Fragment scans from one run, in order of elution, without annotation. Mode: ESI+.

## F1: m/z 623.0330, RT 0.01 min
{98.9794, 5} {125.1220, 5} {208.9618, 7} {247.9336, 9} {289.9429, 7} {292.9286, 10} {311.9443, 5} {331.9572, 18} {333.9480, 13} {351.9606, 6} {352.0254, 5} {353.9530, 7} {354.9361, 5} {373.9677, 6} {393.9717, 24} {395.9673, 12} {413.9781, 14} {415.9759, 11} {455.9864, 18} {457.9832, 11} {475.9975, 17} {477.9892, 56} {496.0236, 5} {540.0082, 100} {540.7823, 5} {541.0063, 11} {558.0192, 26} {623.0302, 89}

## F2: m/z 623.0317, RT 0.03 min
{125.9911, 8} {247.9377, 6} {248.9808, 7} {287.9433, 9} {289.9447, 8} {290.9235, 7} {309.9547, 6} {331.9539, 6} {351.9604, 9} {352.9371, 7} {353.9522, 15} {391.9765, 7} {393.9699, 32} {395.9702, 6} {413.9759, 17} {415.9782, 26} {455.9891, 21} {457.9848, 7} {475.9964, 19} {477.9888, 47} {478.9872, 6} {494.0036, 6} {540.0067, 98} {541.0093, 17} {558.0146, 34} {559.0261, 11} {602.0202, 6} {623.0309, 100}

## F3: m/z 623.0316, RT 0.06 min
{112.9964, 6} {125.9935, 10} {182.9685, 8} {186.9621, 11} {245.9377, 8} {274.9352, 11} {287.9439, 6} {311.9663, 9} {329.9520, 7} {331.9524, 12} {351.9590, 10} {352.9462, 7} {353.9546, 8} {373.9668, 9} {393.9730, 15} {413.9790, 19} {415.9745, 20} {455.9890, 25} {457.9795, 20} {475.9901, 29} {477.9887, 45} {478.9965, 8} {493.9999, 7} {496.0110, 7} {540.0053, 90} {541.0068, 12} {558.0172, 29} {623.0342, 100}

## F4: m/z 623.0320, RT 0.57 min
{125.9900, 4} {186.9588, 5} {245.9371, 6} {247.9339, 5} {287.9451, 6} {289.9451, 6} {290.9382, 6} {291.9383, 7} {331.9521, 12} {332.9370, 5} {333.9496, 5} {373.9641, 8} {393.9727, 18} {413.9758, 9} {415.9716, 12} {416.9588, 7} {416.9861, 5} {433.9894, 5} {455.9877, 26} {456.9835, 6} {457.9798, 6} {475.9933, 12} {477.9902, 27} {478.9846, 6} {540.0045, 88} {541.0094, 13} {558.0156, 32} {623.0323, 100}

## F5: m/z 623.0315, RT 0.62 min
{125.9890, 11} {247.9360, 6} {289.9420, 7} {290.9244, 8} {291.9388, 6} {331.9556, 12} {333.9498, 7} {334.9376, 6} {351.9622, 13} {352.9393, 6} {393.9700, 22} {394.9720, 5} {395.9673, 6} {411.9771, 6} {413.9747, 16} {414.9649, 7} {415.9727, 22} {434.9621, 6} {455.9903, 13} {475.9922, 26} {477.9885, 35} {494.0033, 5} {540.0054, 85} {541.0109, 16} {558.0164, 36} {558.1285, 6} {559.0123, 6} {623.0328, 100}

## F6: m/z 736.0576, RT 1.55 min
{115.0353, 32} {166.9931, 9} {327.2466, 10} {330.0611, 18} {331.0369, 11} {394.9020, 8} {430.8911, 11} {446.7431, 9} {487.0400, 8} {505.4024, 12} {517.9113, 10} {527.8886, 11} {564.9165, 7} {575.9023, 10} {582.7009, 7} {585.8289, 11} {586.8445, 10} {611.8865, 8} {622.0252, 8} {622.0924, 8} {626.8661, 10} {643.7421, 9} {644.0099, 100} {644.0970, 13} {645.0083, 13} {646.0273, 12} {648.4345, 9} {683.6809, 7}

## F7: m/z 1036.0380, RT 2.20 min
{115.0343, 37} {413.2742, 11} {414.2608, 9} {416.2943, 15} {416.8785, 7} {452.3867, 7} {526.5091, 13} {627.6529, 12} {660.7372, 9} {667.6583, 8} {674.2852, 10} {729.7393, 9} {778.7792, 10} {798.6305, 8} {800.6541, 10} {820.7861, 6} {850.3947, 6} {916.6963, 10} {943.9897, 100} {944.1262, 8} {944.2423, 7} {944.9741, 25} {945.0207, 9} {945.9866, 9} {946.0253, 15} {949.5701, 6} {949.6559, 7} {981.6835, 9}

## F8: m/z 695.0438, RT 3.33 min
{46.9491, 10} {156.0117, 25} {271.0317, 100} {273.0347, 22} {293.0144, 30} {294.0216, 18} {314.9971, 10} {365.3675, 9} {405.0276, 13} {425.0150, 10} {578.8976, 13} {579.0093, 38} {579.0937, 10} {580.0034, 13} {581.0374, 11} {584.9924, 12} {594.9828, 21} {595.0524, 14} {596.0251, 11} {597.0117, 44} {601.0103, 18} {602.2629, 11} {617.9866, 10} {618.9989, 21} {620.0006, 11} {621.9887, 21} {622.9807, 12} {638.0093, 13}

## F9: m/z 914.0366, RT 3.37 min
{94.0313, 4} {269.1364, 6} {271.0377, 4} {293.0129, 100} {293.0877, 8} {294.0195, 23} {295.0151, 19} {295.1126, 5} {296.7609, 4} {311.0288, 10} {312.0299, 4} {375.8680, 5} {431.9152, 6} {546.8082, 5} {548.8042, 5} {562.1280, 5} {610.0491, 5} {640.8240, 9} {644.0052, 6} {645.0203, 8} {649.9442, 6} {749.8138, 5} {764.9508, 6} {765.9352, 5} {783.9247, 7} {785.9407, 5} {885.4129, 5} {900.7928, 6}

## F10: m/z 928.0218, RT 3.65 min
{287.0138, 10} {307.0025, 100} {308.0067, 26} {308.9983, 65} {310.0101, 23} {310.9979, 13} {311.1767, 13} {312.0013, 9} {329.9957, 11} {358.1230, 9} {358.9812, 11} {379.0032, 11} {606.9739, 9} {609.9879, 12} {624.9876, 9} {626.9897, 17} {637.9780, 9} {644.0132, 44} {644.0980, 11} {648.9856, 9} {662.9607, 9} {686.9272, 11} {716.9075, 10} {741.8487, 10} {762.9331, 9} {875.8787, 17} {924.0161, 24} {925.0737, 11}

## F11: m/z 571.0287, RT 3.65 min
{77.0334, 4} {82.9801, 4} {92.0472, 8} {93.0525, 4} {108.0461, 7} {109.0450, 6} {110.0722, 4} {130.0161, 4} {138.0658, 5} {156.0104, 85} {157.0133, 9} {175.0853, 4} {203.0301, 4} {205.1600, 4} {253.2419, 4} {272.0822, 4} {285.0212, 100} {286.0194, 15} {287.0178, 31} {288.0268, 9} {289.0109, 4} {291.1845, 4} {309.0064, 7} {349.8874, 4} {368.9622, 4} {415.0211, 5} {479.1402, 4} {545.9570, 4}

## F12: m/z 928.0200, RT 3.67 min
{134.9998, 10} {217.2254, 9} {285.0203, 12} {306.7290, 13} {307.0037, 100} {308.0048, 34} {308.9973, 50} {309.1009, 7} {309.9977, 8} {325.0324, 9} {329.9850, 8} {405.9437, 11} {472.8994, 8} {606.9934, 9} {622.0225, 8} {624.9758, 10} {644.0040, 32} {644.9864, 8} {669.3125, 9} {701.9982, 8} {727.1472, 12} {749.8292, 12} {794.8086, 10} {797.8939, 11} {847.8161, 9} {923.0247, 10} {924.0164, 15} {925.0075, 22}

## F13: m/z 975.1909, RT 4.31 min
{333.0620, 11} {355.0450, 100} {356.0468, 15} {357.0456, 3} {665.1199, 4} {666.1299, 2}

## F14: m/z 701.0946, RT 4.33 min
{90.9912, 3} {184.0708, 5} {206.1208, 5} {312.1035, 5} {330.3139, 4} {333.0182, 3} {333.0636, 77} {334.0684, 7} {335.0681, 6} {336.1342, 3} {349.0369, 4} {354.3337, 3} {354.9068, 4} {355.0443, 100} {356.0486, 16} {357.0413, 10} {373.0483, 4} {386.0543, 4} {514.0776, 4} {517.0521, 3} {546.0505, 3} {565.0724, 3} {659.2100, 4} {660.1173, 4} {661.0919, 4} {663.0895, 5} {664.1033, 3} {681.0721, 4}

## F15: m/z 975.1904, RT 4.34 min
{312.0917, 2} {333.0648, 17} {334.0648, 2} {355.0450, 100} {356.0475, 16} {357.0420, 6} {667.0861, 2} {687.0909, 2}

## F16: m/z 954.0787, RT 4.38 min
{223.1185, 7} {314.9296, 11} {331.0655, 8} {332.8365, 7} {333.0623, 100} {333.1131, 9} {333.1219, 7} {333.4098, 7} {334.0693, 15} {335.0565, 10} {474.2621, 11} {480.0240, 9} {574.9004, 10} {581.0125, 8} {600.9406, 7} {643.9973, 8} {669.2199, 7} {681.0321, 7} {718.7825, 8} {727.8763, 7} {730.8773, 8} {733.0285, 7} {736.8600, 7} {754.8890, 8} {768.9409, 7} {800.9850, 10} {803.2595, 10} {914.1090, 8}

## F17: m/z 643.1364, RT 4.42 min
{61.0323, 7} {100.9489, 7} {119.0839, 6} {174.0429, 6} {177.0004, 6} {182.9524, 6} {189.1342, 8} {211.2466, 7} {226.9026, 7} {260.1307, 6} {283.0841, 9} {286.9400, 6} {301.2118, 6} {304.9875, 6} {311.0859, 6} {330.9681, 9} {332.2423, 8} {333.0634, 100} {334.0687, 23} {335.0623, 12} {337.1105, 11} {337.1445, 6} {337.8200, 6} {404.9993, 7} {477.1021, 6} {485.0436, 7} {524.9195, 6} {616.9911, 7}

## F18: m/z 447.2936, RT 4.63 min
{97.0624, 8} {135.0046, 8} {167.0214, 13} {172.9537, 6} {188.9566, 11} {198.9637, 10} {215.0077, 8} {228.9796, 8} {233.0311, 7} {243.9466, 9} {253.9862, 8} {270.8904, 7} {272.1220, 10} {272.6962, 7} {277.1391, 8} {282.9505, 9} {296.9492, 11} {300.9533, 12} {308.9510, 6} {317.9037, 9} {318.9182, 7} {359.0190, 10} {363.9212, 8} {385.0181, 8} {389.2539, 11} {401.2877, 7} {447.2944, 100}

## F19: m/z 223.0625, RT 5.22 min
{73.0456, 14} {118.9980, 13} {119.0297, 12} {133.0104, 13} {134.0118, 12} {151.0235, 12} {152.0755, 13} {155.0141, 11} {162.9692, 13} {163.0631, 14} {164.9865, 13} {169.0336, 31} {170.0614, 11} {171.0141, 11} {179.0612, 12} {180.9816, 13} {188.9839, 13} {191.0001, 57} {191.0417, 11} {191.9979, 23} {199.9744, 11} {207.0311, 32} {209.0105, 100} {210.0135, 36} {211.0056, 21} {211.9928, 13} {214.9813, 11} {216.9639, 16}

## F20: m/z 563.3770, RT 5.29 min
{192.9589, 10} {223.0506, 7} {247.9339, 6} {254.1067, 4} {290.9240, 7} {313.2250, 7} {324.0542, 8} {334.9911, 7} {337.0754, 8} {350.9896, 8} {352.9475, 7} {354.8621, 5} {356.3090, 8} {358.8614, 8} {394.9339, 6} {397.0343, 7} {400.8419, 7} {412.8542, 10} {430.1490, 7} {435.2432, 10} {451.0814, 8} {465.9318, 6} {563.3786, 100}

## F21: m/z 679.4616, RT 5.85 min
{117.0944, 8} {133.0874, 7} {191.0747, 6} {218.9312, 5} {220.9358, 6} {278.0200, 3} {288.9471, 7} {336.1186, 8} {336.8672, 4} {350.2561, 7} {359.0081, 6} {359.0909, 5} {401.2717, 3} {411.8004, 4} {447.3063, 7} {450.1782, 6} {463.2494, 3} {478.8759, 6} {480.7521, 5} {491.1109, 5} {507.8723, 4} {535.7781, 4} {553.8636, 5} {571.0136, 3} {585.0017, 5} {622.0366, 5} {623.0299, 4} {679.4598, 100}

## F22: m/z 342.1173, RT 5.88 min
{115.0364, 10} {149.0122, 14} {158.1183, 9} {168.0815, 13} {184.1429, 13} {185.1206, 11} {212.1028, 17} {228.1170, 9} {242.1182, 10} {268.0702, 10} {268.0970, 100} {269.1030, 9} {270.0949, 10} {276.0892, 15} {286.1056, 12} {287.1152, 10} {295.0954, 9} {298.0755, 9} {302.2132, 9} {314.0855, 17} {316.0852, 15} {326.0467, 11} {328.0990, 33} {333.1162, 10} {334.0925, 10} {335.1000, 9} {336.7578, 9} {340.1441, 19}

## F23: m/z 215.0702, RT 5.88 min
{84.9951, 10} {113.9664, 12} {143.0693, 14} {148.9612, 12} {151.9922, 8} {156.0864, 11} {167.0676, 13} {169.0959, 10} {171.0089, 11} {175.7939, 12} {184.0565, 15} {184.1105, 73} {185.1127, 23} {186.1444, 13} {190.0457, 13} {199.0562, 9} {200.1081, 10} {201.1173, 11} {212.1067, 100}

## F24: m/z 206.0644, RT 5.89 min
{107.0454, 12} {117.0686, 14} {123.0736, 17} {145.0065, 12} {149.0559, 7} {160.9353, 10} {164.0750, 16} {176.1155, 12} {183.1112, 12} {184.1115, 100} {185.0774, 12} {185.1084, 10}

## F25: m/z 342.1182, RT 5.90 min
{145.0520, 4} {158.0941, 8} {194.9299, 4} {195.8440, 4} {212.1061, 7} {242.1146, 6} {268.0964, 100} {269.1004, 16} {270.1016, 9} {274.8472, 4} {276.0916, 6} {286.1092, 9} {289.0079, 4} {291.0188, 4} {292.0913, 4} {314.0868, 10} {315.2899, 4} {316.0867, 6} {319.0959, 5} {320.0409, 4} {322.0854, 4} {326.0450, 8} {328.1024, 17} {329.0338, 9} {330.0431, 4} {333.1100, 10} {336.1234, 4} {342.1133, 9}

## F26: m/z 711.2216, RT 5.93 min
{142.8791, 2} {218.9900, 3} {249.3066, 4} {268.1100, 4} {309.7551, 3} {314.1459, 5} {336.1225, 25} {336.1744, 3} {336.2863, 3} {337.1247, 11} {338.1288, 4} {342.1154, 4} {370.0635, 3} {372.4381, 3} {388.0685, 4} {397.6919, 3} {398.0421, 3} {398.0913, 77} {399.0944, 19} {400.0993, 3} {416.1017, 100} {417.1053, 19} {418.1003, 11} {434.1211, 3} {439.1213, 3} {490.2302, 3} {503.8263, 3} {711.2231, 6}

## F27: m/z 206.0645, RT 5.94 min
{84.9952, 50} {85.0739, 45} {103.0045, 51} {119.0861, 97} {121.0159, 58} {140.9774, 31} {149.0631, 49} {162.1050, 49} {170.9179, 55} {184.1123, 100} {185.1125, 55}

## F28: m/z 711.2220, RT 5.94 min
{175.0829, 4} {215.0017, 4} {255.0040, 4} {277.9106, 5} {298.0668, 4} {314.1366, 6} {324.0468, 4} {334.0746, 5} {336.1207, 19} {337.1206, 16} {342.1139, 9} {352.1149, 4} {364.1600, 4} {378.0910, 4} {398.0916, 84} {399.0959, 25} {400.0960, 5} {402.0870, 7} {408.0534, 5} {416.1011, 100} {417.1064, 27} {418.1080, 4} {434.1031, 5} {485.2824, 4} {504.5493, 4} {568.0107, 4} {709.2011, 4} {711.2197, 13}

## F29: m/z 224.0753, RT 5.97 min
{84.0592, 28} {89.0786, 27} {90.1154, 28} {91.0538, 26} {98.9734, 25} {100.9889, 26} {102.0444, 30} {113.9643, 25} {116.0021, 22} {120.0447, 18} {120.9131, 11} {131.0048, 23} {134.1283, 15} {136.0506, 30} {138.9198, 24} {149.0120, 24} {151.9996, 16} {157.0204, 25} {179.0506, 12} {184.1127, 67} {185.1179, 28} {191.8669, 10} {207.0552, 25} {210.0839, 29} {212.1056, 100} {213.1084, 43} {213.2129, 13}

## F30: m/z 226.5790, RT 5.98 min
{53.0542, 42} {112.0855, 78} {113.9622, 38} {116.0042, 55} {124.0768, 47} {130.9996, 64} {131.9765, 76} {132.9636, 41} {149.0146, 67} {178.9682, 73} {179.0668, 78} {182.1011, 47} {184.1119, 56} {185.1206, 72} {194.9049, 53} {196.1084, 54} {207.0609, 47} {210.0867, 100} {211.0098, 82} {212.1056, 80} {213.1055, 55} {214.1108, 69}

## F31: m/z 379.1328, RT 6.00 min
{80.9466, 5} {123.1199, 5} {145.0448, 7} {219.0930, 5} {225.0232, 5} {233.0735, 6} {250.9655, 5} {268.0960, 13} {269.1045, 5} {271.1096, 5} {276.0835, 5} {285.9846, 7} {305.0779, 11} {307.9978, 5} {314.0774, 6} {319.0978, 9} {320.1405, 4} {328.0976, 13} {331.1856, 5} {333.1110, 13} {334.2128, 5} {335.0855, 5} {336.1196, 100} {337.1228, 37} {338.1261, 15} {339.1184, 5} {342.1142, 18} {359.0872, 6}

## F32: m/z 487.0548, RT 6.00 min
{178.1235, 4} {245.0282, 4} {269.0942, 4} {305.0736, 4} {314.0842, 5} {319.1007, 10} {319.1347, 4} {328.0999, 15} {333.1147, 60} {333.2177, 7} {333.7464, 4} {334.0892, 4} {334.1199, 4} {336.1353, 4} {338.6756, 4} {341.1127, 4} {342.1177, 100} {342.8942, 4} {343.1242, 8} {343.1754, 4} {353.1116, 4} {380.1850, 5} {385.3145, 4} {391.1072, 4} {395.1115, 4} {398.0931, 10} {416.1049, 5} {417.1039, 4}

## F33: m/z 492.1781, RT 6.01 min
{258.0797, 6} {268.0952, 10} {305.0466, 5} {309.2166, 4} {323.6856, 4} {328.1000, 10} {329.1012, 4} {333.1107, 48} {333.2107, 7} {333.6664, 4} {334.1172, 7} {336.1198, 5} {338.1637, 4} {338.3703, 5} {341.9301, 4} {342.1177, 100} {342.2850, 6} {343.1204, 16} {354.1307, 7} {368.0434, 4} {378.0910, 4} {388.1051, 4} {398.0891, 5} {416.1060, 6} {475.5535, 4} {489.6732, 15} {490.1888, 9} {492.1731, 5}

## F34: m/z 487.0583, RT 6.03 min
{115.0769, 8} {125.0197, 10} {187.0568, 8} {268.0918, 13} {292.9889, 8} {319.0140, 8} {320.9127, 9} {323.2923, 8} {323.8644, 11} {328.0979, 21} {329.1120, 10} {333.1122, 55} {333.6903, 10} {334.0856, 9} {336.1177, 24} {338.9318, 9} {342.1151, 100} {343.1176, 30} {354.1265, 9} {356.8719, 10} {356.9545, 9} {359.2152, 8} {367.1287, 9} {370.1706, 8} {388.1447, 9} {398.0866, 31} {410.0798, 8} {416.1011, 8}

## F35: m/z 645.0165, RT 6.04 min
{122.9832, 3} {123.1221, 3} {134.1467, 3} {229.0908, 3} {234.1399, 3} {249.9378, 2} {268.0985, 19} {269.0967, 6} {270.1034, 3} {286.1022, 2} {286.8761, 2} {290.1512, 2} {307.1297, 3} {308.1024, 2} {314.1391, 12} {315.1436, 4} {333.1104, 3} {335.1145, 3} {335.7335, 2} {335.9120, 3} {336.1213, 100} {336.1796, 3} {336.2866, 2} {337.1263, 7} {342.1212, 4} {350.9223, 3} {467.2840, 3} {489.6787, 2}

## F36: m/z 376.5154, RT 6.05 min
{121.0946, 10} {149.0131, 17} {155.9908, 21} {176.9898, 19} {190.8549, 16} {223.0504, 12} {226.8697, 11} {232.9703, 12} {240.9998, 15} {241.1479, 12} {246.9144, 8} {250.9634, 10} {264.9782, 13} {267.8855, 9} {268.0999, 17} {281.9381, 14} {286.9434, 9} {301.1084, 14} {308.0850, 8} {311.0544, 9} {312.0087, 15} {336.1211, 100} {337.1243, 8} {337.1628, 9} {342.0605, 9} {368.3408, 10} {369.3563, 11} {374.3625, 12}

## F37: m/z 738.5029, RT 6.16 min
{90.9704, 23} {116.0085, 21} {120.9656, 28} {164.9904, 23} {184.0843, 22} {201.9894, 25} {293.2068, 19} {320.1153, 19} {344.2184, 19} {354.8208, 19} {437.2151, 23} {445.0558, 18} {508.6926, 23} {528.1628, 21} {547.1569, 19} {561.2657, 19} {583.1426, 18} {592.0134, 21} {622.0926, 18} {644.0136, 44} {646.0326, 24} {681.9359, 28} {699.4365, 19} {721.1622, 23} {735.3994, 24} {736.0086, 23} {736.4401, 18} {738.5062, 100}

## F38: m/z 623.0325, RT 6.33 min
{123.9971, 16} {125.9906, 13} {151.0037, 9} {204.9780, 10} {212.9169, 11} {289.9432, 12} {292.9278, 10} {311.9442, 12} {329.9685, 12} {331.9616, 17} {349.9599, 11} {351.9561, 11} {393.9715, 35} {413.9742, 11} {415.9759, 28} {455.9844, 25} {475.9902, 27} {477.0015, 9} {477.9876, 47} {494.0073, 13} {520.0104, 10} {540.0054, 91} {541.0090, 19} {542.0242, 10} {558.0124, 20} {559.0234, 17} {602.0292, 11} {623.0329, 100}

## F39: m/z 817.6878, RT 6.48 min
{184.0728, 100} {185.0777, 11} {194.0759, 9} {237.2128, 11} {313.0171, 10} {355.0190, 9} {371.1730, 8} {374.9087, 10} {385.1621, 12} {410.0191, 7} {429.1678, 9} {579.0356, 9} {584.8619, 9} {617.7960, 8} {628.9828, 8} {633.5746, 11} {634.6110, 8} {651.1553, 9} {654.9343, 13} {661.9738, 7} {675.6168, 10} {677.9182, 7} {726.0651, 12} {736.0242, 13} {736.9952, 9} {754.4579, 7} {756.9825, 9} {815.0436, 8}

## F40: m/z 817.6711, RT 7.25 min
{143.8167, 7} {166.1233, 9} {184.0723, 100} {185.0762, 12} {195.0907, 9} {349.0663, 8} {488.7916, 7} {492.0139, 6} {505.1116, 5} {515.1324, 6} {527.8699, 6} {537.3431, 7} {581.4536, 6} {609.0472, 6} {624.1214, 5} {634.5865, 7} {644.0125, 7} {655.0515, 6} {675.6375, 5} {679.6271, 6} {717.0303, 5} {721.0013, 8} {745.1879, 5} {754.4796, 8} {755.0584, 8} {815.0321, 8} {815.6849, 6} {817.6592, 8}

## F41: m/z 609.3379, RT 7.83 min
{87.0434, 9} {104.1041, 13} {107.9655, 10} {169.0106, 9} {172.0477, 7} {184.0763, 14} {211.9927, 7} {226.1188, 7} {230.1209, 9} {264.2766, 4} {286.0753, 9} {298.2728, 10} {315.2757, 8} {319.0459, 5} {336.2691, 10} {340.2541, 6} {378.9960, 7} {418.1864, 7} {425.0804, 5} {433.2132, 5} {448.5432, 6} {481.1183, 5} {502.5064, 6} {544.2962, 5} {552.0266, 9} {606.9645, 8} {607.3417, 7} {609.3381, 100}

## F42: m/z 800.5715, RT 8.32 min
{124.9974, 8} {137.1308, 8} {141.1568, 8} {146.1096, 10} {157.9783, 8} {184.0728, 100} {203.1294, 8} {339.2624, 11} {477.8188, 8} {481.3138, 8} {502.5151, 13} {530.9208, 9} {535.2442, 8} {572.3251, 9} {591.6986, 9} {610.9916, 9} {619.5167, 9} {660.5972, 13} {661.5977, 9} {677.6492, 10} {689.6373, 11} {697.2717, 8} {698.6156, 8} {705.6426, 8} {712.9856, 10} {739.5447, 9} {743.5598, 8} {781.5444, 9}

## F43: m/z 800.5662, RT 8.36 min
{95.0789, 12} {140.0692, 15} {147.1134, 11} {158.1183, 10} {184.0722, 100} {185.0719, 10} {225.1931, 10} {264.2701, 11} {266.8486, 11} {275.1735, 13} {306.2246, 12} {313.2740, 11} {366.4015, 11} {369.7576, 10} {397.3629, 11} {459.2533, 13} {510.3436, 10} {549.4794, 9} {550.4816, 9} {563.5000, 9} {603.6047, 12} {633.5830, 14} {659.5965, 21} {686.4749, 14} {703.6748, 10} {705.6693, 10} {755.5065, 11} {755.6982, 12}

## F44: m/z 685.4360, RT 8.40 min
{137.1354, 10} {195.1018, 8} {239.0901, 5} {239.2315, 6} {243.2855, 8} {280.2050, 6} {280.3148, 8} {306.7708, 7} {345.1186, 6} {351.2238, 7} {353.2197, 8} {353.2645, 100} {354.2707, 38} {355.2679, 6} {357.1646, 6} {423.2050, 7} {440.2834, 8} {455.3295, 9} {496.2664, 7} {497.2572, 6} {543.4243, 8} {547.4772, 8} {552.3204, 5} {563.4996, 11} {591.5437, 7} {608.3998, 6} {609.4073, 7} {685.4358, 71}

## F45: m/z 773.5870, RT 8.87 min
{95.0866, 10} {101.0628, 14} {111.0649, 14} {123.9705, 15} {167.9809, 14} {184.0728, 100} {220.1676, 11} {264.2957, 12} {284.9264, 14} {336.3344, 12} {343.2562, 12} {395.2297, 12} {397.3626, 11} {482.3264, 13} {486.8949, 12} {495.1140, 11} {565.5778, 12} {628.5361, 15} {629.5356, 16} {630.6189, 10} {633.5850, 41} {634.5676, 12} {634.6588, 14} {637.5566, 10} {665.5073, 11} {673.6157, 12} {675.6223, 15} {773.5837, 53}

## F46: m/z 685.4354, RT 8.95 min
{86.0946, 4} {99.0782, 5} {120.9655, 5} {131.0678, 5} {133.0828, 5} {177.1062, 4} {181.0832, 4} {184.0720, 11} {233.1159, 4} {237.2220, 4} {283.1677, 4} {341.3182, 4} {372.1120, 4} {376.1723, 5} {426.2122, 4} {491.3001, 5} {496.2707, 4} {497.2787, 5} {499.2631, 4} {547.4655, 6} {548.4811, 5} {553.3360, 5} {573.3005, 5} {589.5047, 4} {610.3925, 4} {649.3611, 4} {683.4730, 5} {685.4351, 100}

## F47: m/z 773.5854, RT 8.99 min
{59.8994, 12} {109.0983, 11} {113.0557, 10} {139.1096, 10} {163.1164, 10} {165.1232, 11} {180.9014, 11} {184.0727, 100} {185.0719, 11} {195.0076, 10} {220.1712, 11} {240.2382, 9} {248.2405, 10} {341.3220, 14} {379.2824, 13} {384.6982, 13} {441.1642, 9} {575.5636, 10} {596.3207, 11} {601.5407, 10} {628.5300, 19} {633.5817, 15} {634.5921, 9} {635.6111, 12} {666.4830, 9} {685.4181, 10} {758.7122, 12} {773.5863, 62}

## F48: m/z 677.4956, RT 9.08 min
{108.0832, 13} {117.0928, 68} {146.1072, 18} {157.1224, 14} {158.9592, 13} {198.8683, 16} {204.1506, 18} {215.1562, 18} {233.1724, 26} {264.2797, 17} {283.2914, 13} {290.2662, 15} {291.8737, 17} {292.2950, 19} {313.2809, 15} {320.2150, 13} {349.2613, 18} {411.2235, 18} {536.4543, 17} {537.5414, 13} {555.4034, 13} {577.5115, 21} {607.3904, 30} {608.3920, 17} {618.5126, 13} {623.3669, 14} {663.4523, 100} {664.4559, 36}

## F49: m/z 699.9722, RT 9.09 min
{104.1131, 8} {117.0882, 15} {157.1186, 7} {167.1369, 10} {177.1193, 5} {184.0719, 100} {184.1064, 8} {185.0788, 6} {186.1253, 7} {194.1451, 5} {233.1735, 6} {244.1669, 13} {291.2153, 6} {309.1639, 6} {326.7899, 5} {329.2561, 6} {331.2248, 6} {342.7703, 7} {427.2920, 6} {603.4433, 6} {603.5263, 5} {604.5229, 6} {605.5547, 16} {627.4632, 6} {663.6524, 7} {696.3115, 6} {697.4869, 9} {699.9772, 12}

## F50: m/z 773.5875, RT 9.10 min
{78.0382, 11} {86.0946, 14} {87.0415, 14} {147.1158, 12} {184.0726, 100} {186.0711, 13} {194.9991, 13} {198.0114, 14} {219.1664, 12} {238.1107, 13} {266.2513, 14} {283.2847, 12} {289.2511, 11} {290.2256, 12} {343.3152, 22} {347.2749, 12} {397.2201, 14} {473.9983, 12} {516.9455, 11} {577.5681, 12} {592.3854, 16} {605.5253, 13} {630.5758, 13} {633.5761, 32} {635.6058, 11} {732.9746, 15} {769.5622, 12} {773.5874, 33}

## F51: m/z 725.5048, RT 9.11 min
{104.1029, 8} {137.1285, 8} {146.9808, 17} {184.0322, 8} {184.0722, 36} {184.0969, 9} {185.0692, 13} {185.0881, 9} {186.0771, 8} {291.0593, 8} {457.3127, 8} {484.4506, 8} {537.4833, 11} {542.4941, 18} {543.4926, 12} {552.3557, 8} {606.5383, 11} {607.3879, 14} {663.4414, 15} {667.5118, 8} {670.9337, 9} {684.3877, 8} {684.5697, 9} {685.4358, 100} {686.4377, 45} {687.4344, 25} {721.5701, 8} {722.6732, 8}

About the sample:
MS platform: maXis
Preparation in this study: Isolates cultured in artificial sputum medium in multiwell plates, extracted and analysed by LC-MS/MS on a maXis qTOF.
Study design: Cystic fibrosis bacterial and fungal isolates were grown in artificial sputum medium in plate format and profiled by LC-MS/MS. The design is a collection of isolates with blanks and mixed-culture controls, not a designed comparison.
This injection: run type: pooled QC
Study: CF Strains ASM Media
Repository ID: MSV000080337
